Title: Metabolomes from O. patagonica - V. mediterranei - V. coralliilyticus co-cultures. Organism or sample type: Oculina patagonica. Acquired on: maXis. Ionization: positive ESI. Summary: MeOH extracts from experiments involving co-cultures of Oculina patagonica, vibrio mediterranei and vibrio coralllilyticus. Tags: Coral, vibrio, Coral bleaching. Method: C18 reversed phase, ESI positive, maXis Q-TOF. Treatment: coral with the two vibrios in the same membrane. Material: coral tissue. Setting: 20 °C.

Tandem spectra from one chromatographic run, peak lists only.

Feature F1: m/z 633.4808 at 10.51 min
ms2 = {158.9648: 12, 174.9855: 18, 176.0632: 12, 222.1188: 14, 226.9318: 20, 273.1107: 12, 296.7815: 12, 319.8076: 12, 351.2527: 11, 357.2010: 15, 368.9681: 10, 380.1936: 8, 393.2368: 100, 395.2406: 13, 401.0078: 9, 444.1031: 9, 446.3557: 8, 486.0090: 8, 511.7799: 10, 513.9937: 13, 515.3051: 13, 556.3589: 12, 558.1584: 18, 569.1879: 12, 575.4265: 11, 577.3267: 17, 585.5317: 7, 589.2000: 9, 592.9722: 8, 610.8920: 16, 613.5700: 11, 630.5282: 13, 631.2987: 7, 631.3999: 26, 631.5225: 22}

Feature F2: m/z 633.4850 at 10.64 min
ms2 = {115.9657: 15, 151.0587: 13, 168.9580: 10, 179.1448: 12, 186.9932: 15, 191.0293: 14, 243.9330: 13, 276.1087: 13, 286.2141: 16, 301.0109: 16, 313.9642: 10, 318.9970: 11, 349.1982: 17, 353.0217: 12, 365.2034: 10, 366.2065: 13, 383.1030: 13, 389.8115: 9, 393.1888: 13, 393.2390: 100, 394.2458: 18, 395.2557: 12, 453.9649: 10, 460.9213: 9, 469.2032: 11, 474.1600: 9, 485.0460: 10, 496.9851: 17, 512.1281: 17, 567.4841: 10, 568.9453: 17, 590.9922: 13, 594.2303: 14, 595.1750: 20, 613.4586: 10, 631.4801: 18}

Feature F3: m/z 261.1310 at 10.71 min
ms2 = {116.9303: 96, 117.0930: 37, 174.9915: 36, 210.8872: 75, 233.1269: 88, 259.1107: 77, 259.1499: 100}

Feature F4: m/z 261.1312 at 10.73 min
ms2 = {118.0891: 13, 134.0771: 13, 168.1010: 10, 170.0881: 8, 193.0498: 16, 194.8647: 8, 205.1200: 10, 210.8833: 8, 213.0198: 7, 220.8713: 7, 228.8932: 3, 261.1292: 100}

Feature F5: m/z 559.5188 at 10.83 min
ms2 = {217.1045: 94, 218.0718: 84, 306.8914: 81, 310.3111: 66, 365.1931: 58, 383.2215: 53, 394.1721: 69, 413.2098: 84, 423.1276: 53, 457.9716: 94, 473.2596: 92, 490.9909: 67, 493.2419: 52, 515.5072: 48, 517.2766: 100, 539.0265: 66}

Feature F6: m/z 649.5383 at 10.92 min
ms2 = {96.0181: 16, 135.0034: 20, 137.0543: 15, 140.0683: 13, 164.0294: 15, 173.0220: 11, 175.0303: 19, 176.0637: 20, 177.1178: 15, 193.0871: 12, 216.1436: 15, 221.1178: 100, 222.1156: 34, 226.9411: 16, 240.9508: 15, 253.1044: 15, 258.1284: 12, 267.9799: 13, 280.0235: 16, 298.0306: 15, 315.1216: 13, 347.0842: 18, 363.1867: 19, 366.8698: 13, 443.0091: 17, 449.2361: 21, 511.1371: 14, 513.2465: 14, 514.9536: 19, 591.3599: 16, 607.0316: 19, 615.5294: 19, 647.3861: 22, 647.4274: 31, 647.4908: 15, 647.6378: 15}

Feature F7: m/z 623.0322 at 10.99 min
ms2 = {123.9969: 13, 125.9887: 9, 132.9827: 10, 217.1084: 14, 218.1094: 10, 227.9502: 14, 237.0797: 16, 257.1655: 13, 267.9275: 9, 274.9271: 10, 287.0826: 9, 297.0210: 9, 334.9796: 11, 352.0075: 10, 393.9691: 25, 412.2106: 14, 413.9716: 17, 415.9712: 11, 419.0178: 10, 445.0159: 13, 455.9828: 11, 457.9775: 9, 476.0126: 13, 477.9923: 10, 494.0005: 11, 540.0031: 100, 541.0112: 17, 555.3036: 11, 558.0145: 42, 573.3619: 8, 574.3698: 10, 585.9752: 11, 602.0309: 16, 619.3743: 9, 621.4026: 9, 623.0385: 59}

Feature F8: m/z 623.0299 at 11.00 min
ms2 = {186.9707: 23, 215.1357: 20, 216.9250: 25, 226.9953: 24, 232.9118: 27, 248.0023: 20, 267.9368: 17, 288.9803: 19, 289.9424: 18, 292.9378: 28, 301.9330: 24, 312.9279: 21, 329.9539: 23, 332.9813: 24, 333.9598: 30, 351.9721: 23, 355.1304: 19, 363.1767: 33, 372.9007: 22, 372.9499: 20, 373.9635: 27, 411.9901: 22, 413.9761: 41, 416.9592: 43, 434.9930: 22, 455.9814: 37, 475.9889: 33, 477.9899: 86, 484.9914: 21, 540.0051: 95, 540.9944: 18, 558.0224: 40, 560.0383: 19, 574.3892: 17, 621.0435: 18, 623.0370: 100}

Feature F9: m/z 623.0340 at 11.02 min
ms2 = {125.9867: 8, 168.0309: 8, 198.9393: 9, 215.0211: 9, 216.9287: 7, 226.9495: 8, 248.9056: 7, 260.8938: 8, 269.9453: 8, 274.9319: 10, 275.1490: 9, 329.2364: 9, 349.9673: 15, 352.9389: 8, 353.9568: 11, 370.9760: 7, 393.9720: 9, 413.9806: 7, 414.9760: 8, 416.9555: 8, 454.0871: 7, 455.2903: 9, 455.9883: 13, 475.9548: 9, 477.9888: 10, 526.4019: 9, 537.9356: 7, 539.9684: 9, 540.0055: 100, 541.0160: 14, 558.0159: 29, 584.9848: 9, 620.0071: 7, 621.2890: 8, 621.3693: 9, 623.0370: 42}

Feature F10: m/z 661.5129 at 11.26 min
ms2 = {197.9826: 5, 216.1066: 16, 217.0977: 10, 235.1264: 9, 252.8804: 6, 277.0117: 10, 286.9572: 8, 318.2177: 8, 323.9981: 11, 336.9527: 10, 357.0296: 15, 381.1628: 11, 387.9550: 9, 391.1391: 7, 393.2367: 100, 393.4698: 5, 394.2434: 27, 395.2431: 23, 460.9516: 12, 469.1937: 10, 489.3052: 6, 495.2836: 13, 524.2881: 6, 533.4087: 14, 593.3123: 5, 610.5701: 8, 621.0041: 7, 621.4728: 6, 659.4131: 7, 661.5170: 69}

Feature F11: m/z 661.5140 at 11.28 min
ms2 = {136.0574: 11, 158.9636: 13, 199.9924: 13, 213.0114: 17, 226.8815: 11, 232.9031: 10, 270.9005: 11, 276.0263: 11, 289.9809: 16, 313.2422: 13, 327.7666: 11, 349.2651: 18, 369.2490: 10, 372.8982: 13, 377.0310: 12, 380.2296: 12, 389.3683: 9, 393.2417: 100, 394.2427: 15, 395.2415: 12, 396.2690: 16, 418.9041: 12, 421.2643: 12, 455.0392: 9, 457.3185: 10, 492.0845: 6, 512.0078: 16, 523.3896: 8, 526.9496: 10, 528.9794: 16, 544.1962: 8, 558.9490: 15, 563.4164: 15, 599.4481: 11, 618.9839: 15, 659.2422: 12}

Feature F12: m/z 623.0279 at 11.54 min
ms2 = {132.9853: 20, 168.0070: 10, 173.0766: 12, 204.9788: 9, 226.9797: 9, 272.9702: 10, 289.9318: 16, 291.1898: 9, 293.9274: 14, 308.9325: 12, 320.9475: 9, 324.0826: 10, 331.9513: 21, 349.0869: 11, 351.9751: 10, 353.9569: 18, 369.0034: 11, 373.9444: 12, 375.9640: 11, 393.9656: 18, 434.9709: 10, 455.9984: 14, 456.0501: 9, 457.9888: 17, 475.9992: 10, 476.9972: 12, 477.9842: 29, 497.9880: 12, 506.5610: 10, 540.0111: 100, 541.0076: 23, 558.0192: 26, 559.0255: 10, 560.0117: 10, 621.3920: 15, 623.0298: 88}

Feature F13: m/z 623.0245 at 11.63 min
ms2 = {123.9849: 27, 162.9841: 27, 171.0414: 28, 180.9808: 30, 184.9861: 24, 204.9865: 27, 243.9391: 25, 274.9315: 29, 285.0970: 36, 292.9235: 26, 302.9885: 28, 320.1219: 33, 329.9615: 39, 333.9433: 35, 351.9640: 36, 353.9586: 23, 380.9671: 24, 391.9810: 42, 393.1604: 31, 393.9689: 71, 408.1824: 28, 413.9876: 42, 415.9821: 89, 443.2156: 24, 457.9744: 52, 462.9315: 26, 475.9901: 45, 477.9832: 48, 478.0158: 53, 478.9583: 27, 490.3500: 28, 511.0391: 24, 540.0133: 100, 558.0216: 64, 562.3128: 26, 602.0044: 27}

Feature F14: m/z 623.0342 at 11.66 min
ms2 = {125.9908: 19, 158.9737: 15, 176.0398: 13, 181.9573: 17, 217.1026: 22, 225.9298: 13, 247.0215: 18, 255.0650: 12, 267.9420: 13, 276.9500: 10, 280.8818: 12, 289.9333: 14, 290.9281: 11, 292.9315: 14, 305.0877: 20, 311.2974: 11, 321.1411: 13, 331.9580: 18, 341.0334: 11, 345.1400: 18, 349.9762: 18, 371.9632: 11, 384.9657: 13, 393.9786: 17, 413.9731: 24, 415.9833: 18, 455.9862: 27, 475.9812: 44, 477.9883: 30, 478.9925: 19, 485.3548: 11, 533.2853: 11, 540.0045: 100, 558.0283: 29, 621.4145: 17, 623.0342: 42}

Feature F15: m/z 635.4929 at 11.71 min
ms2 = {158.9592: 23, 159.9861: 13, 175.0284: 9, 189.0525: 16, 195.9937: 10, 197.9679: 9, 200.9498: 14, 203.0641: 12, 203.9728: 11, 226.9519: 29, 231.0931: 14, 245.0876: 13, 253.8703: 10, 337.1431: 12, 339.2903: 8, 349.2907: 11, 366.8188: 6, 370.9817: 15, 378.2004: 9, 393.2373: 100, 393.3096: 14, 394.2329: 13, 395.2448: 14, 443.0172: 8, 457.3169: 10, 477.2087: 5, 511.0022: 19, 512.9668: 10, 567.8654: 12, 572.3054: 5, 574.8851: 6, 593.0521: 15, 593.4406: 13, 631.5379: 6, 633.0932: 12, 635.4956: 14}

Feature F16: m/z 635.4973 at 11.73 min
ms2 = {111.0023: 15, 175.0357: 14, 198.9910: 8, 226.9553: 52, 297.0370: 13, 351.0091: 15, 364.8911: 9, 365.0220: 8, 365.3293: 10, 391.2044: 15, 393.2394: 100, 394.2503: 34, 395.2583: 7, 402.3999: 9, 419.2485: 9, 437.2536: 7, 475.8576: 11, 484.9847: 10, 485.0498: 10, 497.3089: 11, 525.9653: 11, 545.2787: 11, 565.2595: 10, 566.9846: 8, 567.1453: 8, 567.2201: 9, 568.9814: 14, 615.9787: 9, 635.4881: 30}

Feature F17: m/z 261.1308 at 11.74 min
ms2 = {115.9560: 8, 162.0917: 11, 169.0883: 14, 170.9169: 5, 172.0825: 7, 184.0966: 9, 259.1645: 8, 261.1290: 100}

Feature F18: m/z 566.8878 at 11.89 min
ms2 = {132.9892: 13, 158.9592: 12, 206.0355: 18, 217.0791: 18, 226.9536: 100, 229.9792: 7, 292.1413: 14, 294.9418: 10, 295.0106: 8, 319.9238: 18, 328.3317: 13, 362.9238: 28, 363.2123: 7, 394.4479: 5, 410.0263: 6, 419.0242: 14, 423.1207: 9, 429.1730: 8, 430.9840: 13, 433.0094: 9, 473.9582: 7, 481.3736: 6, 483.7906: 9, 496.9462: 8, 497.0262: 7, 508.9709: 10, 528.0094: 9, 563.5690: 9, 565.1074: 12}

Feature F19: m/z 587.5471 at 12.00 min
ms2 = {117.9576: 12, 129.9921: 17, 158.9642: 29, 167.0157: 12, 171.0096: 9, 184.8867: 8, 216.9207: 14, 217.0794: 9, 272.9833: 14, 286.9769: 17, 307.0891: 10, 314.9684: 8, 318.9730: 9, 330.0193: 10, 359.0653: 11, 383.0273: 9, 418.9568: 9, 445.2882: 7, 452.0722: 10, 454.9794: 15, 460.9701: 9, 474.0276: 8, 490.2497: 5, 508.1599: 11, 523.4037: 13, 527.0842: 9, 539.3953: 18, 544.9944: 11, 585.0653: 5, 585.5371: 15, 587.5472: 100}

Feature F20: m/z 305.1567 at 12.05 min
ms2 = {120.0817: 5, 180.0590: 13, 201.0585: 19, 275.1432: 11, 293.0232: 18, 305.1603: 100}

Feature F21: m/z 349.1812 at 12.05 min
ms2 = {198.9508: 8, 203.1533: 5, 220.0829: 8, 223.2270: 4, 255.9620: 12, 349.1809: 100}

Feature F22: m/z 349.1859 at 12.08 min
ms2 = {118.9716: 10, 185.0164: 12, 207.0674: 10, 233.0567: 11, 248.9865: 5, 289.1411: 6, 347.1724: 5, 349.1858: 100}

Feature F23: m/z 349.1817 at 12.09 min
ms2 = {275.1643: 2, 289.1795: 4, 347.1601: 11, 349.1838: 100}

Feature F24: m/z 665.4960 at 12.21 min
ms2 = {95.0872: 11, 126.0085: 13, 130.0045: 11, 148.0146: 62, 157.0152: 14, 166.0250: 13, 219.0163: 14, 226.9494: 51, 233.0061: 12, 241.1902: 10, 247.9328: 10, 255.8527: 12, 259.0877: 10, 259.9163: 10, 314.2731: 12, 350.7863: 10, 384.2101: 13, 395.0025: 14, 420.9025: 15, 425.9048: 15, 445.0219: 10, 476.8774: 10, 476.9980: 11, 479.8109: 10, 539.9848: 10, 540.4636: 60, 541.4717: 52, 557.9919: 9, 558.4775: 100, 559.4835: 26, 571.4524: 12, 622.0227: 56, 622.0684: 23, 662.4415: 13, 662.8517: 13, 665.4927: 56}

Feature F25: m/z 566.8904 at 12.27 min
ms2 = {124.9384: 13, 158.9634: 93, 226.9554: 100, 228.9433: 6, 279.1283: 14, 284.2873: 12, 289.9163: 7, 294.9420: 8, 341.9590: 11, 362.9307: 8, 454.9875: 8, 456.0070: 8, 503.1022: 4, 564.3659: 7, 564.5793: 10}

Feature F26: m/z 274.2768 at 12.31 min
ms2 = {109.0730: 19, 153.0803: 12, 205.1183: 16, 208.8809: 8, 212.9587: 9, 230.1481: 18, 231.1399: 21, 232.1373: 12, 232.8535: 9, 256.2668: 9, 274.2727: 100}

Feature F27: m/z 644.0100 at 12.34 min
ms2 = {95.0892: 10, 107.0754: 14, 109.1071: 9, 128.0772: 11, 133.9819: 13, 179.1837: 13, 218.9116: 10, 249.0106: 15, 250.0966: 9, 256.2559: 13, 262.2534: 100, 262.3022: 11, 263.2520: 15, 280.2643: 29, 283.8316: 8, 284.9772: 12, 286.8284: 12, 324.7973: 8, 334.3055: 19, 370.2408: 8, 375.3525: 11, 375.7336: 8, 395.9065: 8, 428.1848: 14, 445.2367: 8, 477.7523: 11, 500.4736: 33, 501.4849: 37, 502.4765: 8, 505.8874: 9, 517.4623: 11, 518.4962: 22, 519.5064: 29, 541.6366: 8, 625.4893: 11, 644.0088: 38}

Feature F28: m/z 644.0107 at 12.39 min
ms2 = {109.0991: 13, 120.1097: 13, 131.8686: 10, 134.1020: 9, 181.1611: 14, 187.1494: 12, 188.9215: 11, 204.9167: 10, 212.0128: 11, 220.9325: 11, 225.0238: 13, 228.9202: 12, 230.8776: 13, 246.8669: 9, 263.2512: 12, 270.8295: 14, 281.2795: 10, 288.8784: 10, 304.9131: 10, 311.0124: 9, 314.7379: 9, 334.2560: 17, 354.8798: 14, 405.9467: 9, 421.7589: 9, 446.9142: 11, 463.6801: 11, 500.5111: 10, 501.4441: 9, 501.4762: 16, 508.2649: 11, 519.5021: 11, 525.6534: 11, 580.8160: 10, 620.6932: 11, 644.0104: 100}

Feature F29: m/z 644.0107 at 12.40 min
ms2 = {117.9564: 20, 133.0852: 17, 159.9974: 20, 185.0237: 15, 207.0138: 15, 214.9096: 16, 222.8951: 18, 222.9443: 13, 227.0432: 15, 230.8774: 15, 247.0479: 18, 262.2480: 42, 263.2538: 13, 278.7929: 14, 280.2534: 31, 281.2685: 15, 284.9185: 16, 286.9147: 16, 291.8761: 13, 334.3010: 17, 335.8393: 13, 357.7456: 19, 395.9715: 13, 398.2360: 15, 399.9652: 17, 406.4200: 14, 430.9499: 15, 466.7560: 17, 476.9465: 13, 494.7111: 13, 500.4860: 77, 501.4802: 15, 510.2162: 16, 522.7205: 16, 545.8228: 17, 644.0127: 100}

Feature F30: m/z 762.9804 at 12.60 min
ms2 = {163.9865: 11, 185.1633: 13, 244.8640: 10, 264.9172: 15, 290.9301: 12, 340.9745: 15, 353.9544: 12, 360.2356: 16, 361.8169: 13, 362.8766: 13, 393.9640: 14, 415.9735: 16, 474.0014: 11, 477.9989: 13, 503.1171: 12, 523.6510: 10, 539.9979: 33, 555.5981: 13, 570.6597: 10, 582.0158: 12, 602.0183: 46, 623.0347: 10, 624.6628: 11, 675.9831: 11, 677.9700: 100, 678.9008: 14, 678.9648: 48, 683.5540: 19, 695.9695: 74, 713.9622: 11, 719.9162: 13, 719.9700: 15, 721.9495: 83, 722.9492: 23, 739.9616: 41, 740.9622: 20}

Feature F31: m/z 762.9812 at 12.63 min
ms2 = {186.8631: 8, 197.1702: 9, 273.0417: 9, 302.8187: 11, 330.8201: 14, 358.9253: 9, 360.8575: 9, 369.2057: 11, 393.9716: 11, 413.9783: 11, 520.0120: 10, 540.0002: 11, 540.0287: 10, 563.9558: 10, 564.0654: 8, 572.9188: 8, 582.0189: 8, 599.6691: 8, 602.0304: 32, 602.9761: 9, 617.9656: 11, 642.6281: 9, 653.7551: 9, 675.9551: 10, 677.9708: 100, 678.9880: 12, 693.9648: 9, 695.9847: 49, 696.9720: 13, 697.9586: 13, 705.9805: 13, 711.9576: 10, 719.9601: 17, 721.9562: 50, 722.9550: 23, 739.9823: 24}

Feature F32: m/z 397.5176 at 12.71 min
ms2 = {113.9633: 17, 115.9614: 94, 117.9992: 9, 131.9765: 12, 132.9769: 9, 133.9708: 100, 157.9744: 12, 162.0324: 9, 186.9036: 16, 220.8679: 15, 221.8878: 11, 254.8645: 9, 264.8499: 10, 277.9653: 25, 285.8757: 10, 287.9645: 18, 295.9870: 10, 296.9813: 9, 305.9629: 10, 307.0922: 10, 316.9849: 13, 317.9870: 19, 319.9880: 9, 328.9756: 14, 329.9870: 16, 332.0128: 10, 347.0024: 18, 348.0030: 14, 356.9972: 11, 373.9790: 10, 375.9702: 18}

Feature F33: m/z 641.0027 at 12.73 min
ms2 = {214.9096: 43, 244.9209: 48, 246.8615: 41, 292.9623: 57, 328.9906: 80, 350.8343: 37, 369.7379: 68, 384.8929: 68, 394.8209: 45, 395.7294: 52, 403.7738: 77, 418.8471: 50, 430.7886: 67, 439.7940: 59, 456.7962: 71, 465.8003: 59, 471.0906: 38, 478.7163: 63, 485.7845: 44, 487.7383: 37, 500.8759: 43, 516.9069: 38, 530.1410: 41, 530.2242: 100, 535.0786: 48, 538.9930: 52, 539.7928: 51, 552.6546: 53, 580.0441: 41, 581.9929: 52, 582.8519: 56, 601.8229: 62, 602.0194: 59, 602.0766: 92, 603.0226: 95, 603.9979: 43}

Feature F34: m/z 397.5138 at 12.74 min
ms2 = {113.9654: 27, 115.9603: 100, 116.9622: 16, 117.9577: 19, 126.9779: 13, 133.9714: 68, 167.0197: 12, 173.0147: 12, 186.9034: 14, 191.9669: 15, 228.8934: 13, 244.9290: 12, 265.9709: 24, 277.9765: 20, 285.9738: 11, 286.9753: 13, 287.0010: 14, 294.9431: 20, 294.9824: 15, 295.9783: 39, 296.9783: 11, 297.9921: 14, 316.9812: 55, 318.9815: 14, 326.9864: 16, 331.9492: 12, 332.9499: 17, 334.0170: 12, 337.1704: 15, 337.9878: 14, 338.9897: 17, 342.3565: 14, 346.9867: 14, 347.9858: 15, 356.9987: 11, 393.9652: 23}

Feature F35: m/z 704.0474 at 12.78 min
ms2 = {209.9677: 13, 267.9572: 18, 400.8480: 12, 402.9496: 10, 404.7233: 15, 405.8281: 15, 413.0281: 13, 413.7988: 5, 458.7766: 12, 486.9102: 9, 488.1303: 7, 546.8211: 9, 554.6467: 9, 562.7144: 21, 579.7810: 12, 582.0314: 9, 599.9874: 13, 602.0267: 8, 615.3016: 11, 622.0430: 16, 625.5745: 8, 644.0175: 100, 644.9415: 17, 645.0078: 35, 651.9802: 6, 665.3334: 9, 680.0164: 7, 685.9730: 11, 695.9534: 16}

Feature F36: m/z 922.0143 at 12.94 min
ms2 = {214.8871: 31, 231.8876: 31, 244.8617: 37, 301.1451: 37, 332.9550: 30, 405.8883: 52, 451.6818: 25, 515.1835: 100, 515.7667: 45, 521.6646: 40, 530.0798: 55, 583.3804: 57, 592.6806: 45, 602.0448: 31, 611.6534: 30, 617.1135: 18, 622.0269: 89, 628.8179: 52, 644.0027: 55, 644.0504: 53, 689.9229: 27, 695.9488: 29, 701.7674: 38, 709.9279: 43, 711.9233: 29, 731.9273: 30, 747.8525: 41, 768.6470: 30, 790.0430: 39, 800.5684: 51, 863.9402: 50, 888.2123: 22}

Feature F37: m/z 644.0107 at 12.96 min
ms2 = {280.2542: 19, 290.9181: 12, 349.7614: 15, 353.1488: 13, 400.9357: 12, 402.7921: 13, 415.9445: 17, 476.0001: 14, 495.7887: 11, 517.9701: 7, 547.0470: 9, 558.7868: 9, 579.9570: 13, 582.0574: 14, 602.0202: 29, 603.0421: 48, 604.0208: 5, 617.9546: 9, 619.9563: 8, 622.0461: 22, 623.6241: 10, 639.9772: 8, 641.0444: 12, 644.0119: 100}

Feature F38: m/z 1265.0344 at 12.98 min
ms2 = {141.0698: 10, 542.8148: 6, 583.6767: 6, 622.0073: 11, 622.0739: 4, 623.0354: 12, 644.0129: 100, 644.0684: 20, 645.0095: 35, 646.0223: 7, 732.9496: 8, 859.0228: 9, 874.9056: 6, 891.4760: 8, 962.7446: 6, 1023.6683: 4, 1073.4254: 10, 1129.7555: 7}

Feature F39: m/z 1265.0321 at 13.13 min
ms2 = {517.7943: 5, 544.9429: 8, 623.0438: 5, 635.6230: 7, 644.0151: 100, 645.0218: 15, 646.0219: 5, 705.9692: 17, 738.4774: 7, 839.3125: 7, 902.7621: 7, 1101.7457: 4, 1117.6625: 6, 1206.5603: 4, 1213.4630: 4}

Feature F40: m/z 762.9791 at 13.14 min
ms2 = {421.8391: 11, 424.7953: 12, 477.0081: 11, 477.9980: 9, 487.9212: 15, 503.9135: 13, 539.9790: 14, 540.0104: 31, 585.0100: 11, 598.0323: 10, 598.6708: 8, 602.0212: 40, 602.0819: 9, 622.0466: 33, 622.1260: 11, 637.9482: 14, 643.9839: 8, 673.6726: 9, 675.9642: 14, 676.9594: 11, 677.9677: 100, 678.2197: 10, 678.9841: 16, 682.0351: 16, 682.9890: 13, 695.9813: 72, 704.6596: 11, 705.9922: 11, 719.9485: 11, 721.7903: 8, 721.9530: 64, 722.9665: 46, 723.9659: 21, 727.3250: 9, 739.9700: 52, 740.9313: 9}
